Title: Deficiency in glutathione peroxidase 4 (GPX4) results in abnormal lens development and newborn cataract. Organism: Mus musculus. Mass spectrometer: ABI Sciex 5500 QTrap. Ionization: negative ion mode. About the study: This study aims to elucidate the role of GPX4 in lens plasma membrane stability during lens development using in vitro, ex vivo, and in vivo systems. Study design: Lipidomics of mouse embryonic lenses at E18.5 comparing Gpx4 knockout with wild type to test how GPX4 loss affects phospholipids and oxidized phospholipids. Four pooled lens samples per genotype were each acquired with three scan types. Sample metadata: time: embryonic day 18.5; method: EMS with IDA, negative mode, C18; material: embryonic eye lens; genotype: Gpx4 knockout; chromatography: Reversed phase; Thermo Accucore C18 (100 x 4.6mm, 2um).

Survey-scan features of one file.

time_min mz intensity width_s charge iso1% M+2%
13.19 720.6 1.4e7 7 - - -
13.24 771.6 1.7e7 4 - - -
13.40 719.6 2.4e7 4 - - -
13.47 770.6 1.8e7 5 - - -
13.50 718.6 4.0e7 5 - - -
13.51 745.5 3.0e7 4 - - -
13.57 229.1 8.0e6 10 - - -
13.62 239.1 7.0e6 5 - - -
13.75 745.6 2.0e7 7 - - -
13.79 771.6 2.1e7 6 - - -
13.88 773.5 7.0e6 4 - - -
13.91 772.6 2.0e7 8 - - -
13.93 719.6 1.6e7 4 - - -
13.96 239.2 2.6e7 7 - - -
13.97 718.5 3.0e7 4 - - -
14.00 745.6 1.2e7 7 - - -
14.04 772.6 2.0e7 4 - - -
14.05 718.7 2.5e7 5 - - -
14.05 746.6 2.3e7 6 1 26 -
14.10 730.6 1.0e7 5 - - -
14.16 746.6 1.3e7 5 - - -
14.24 745.6 5.0e6 6 - - -
14.27 718.6 1.8e7 4 - - -
14.33 747.5 9.5e6 4 - - -
14.38 718.5 1.2e7 6 - - -
14.43 797.7 1.5e7 3 - - -
14.44 744.6 1.2e7 17 - - -
14.44 772.6 9.5e6 7 - - -
14.44 746.6 8.5e6 10 - - -
14.59 746.6 2.2e7 4 - - -
14.76 772.5 2.3e7 5 - - -
14.78 744.6 1.2e7 6 - - -
14.82 239.1 9.0e6 8 - - -
14.95 745.6 7.0e6 5 - - -
15.06 772.6 1.3e7 9 - - -
15.06 217.1 1.1e7 4 - - -
15.16 797.6 8.0e6 11 - - -
15.23 746.5 1.1e7 5 - - -
15.38 239.2 8.5e6 6 - - -
15.50 772.6 9.5e6 10 - - -
15.61 267.1 4.5e6 4 - - -
15.76 797.7 7.5e6 6 - - -
16.01 746.5 8.5e6 8 - - -
16.20 797.7 1.9e7 5 - - -
16.23 239.1 7.0e6 4 - - -
17.02 788.5 9.0e6 4 - - -
17.14 279.0 1.7e7 6 - - -
17.17 216.9 6.0e6 6 - - -
17.25 237.1 4.5e6 11 - - -
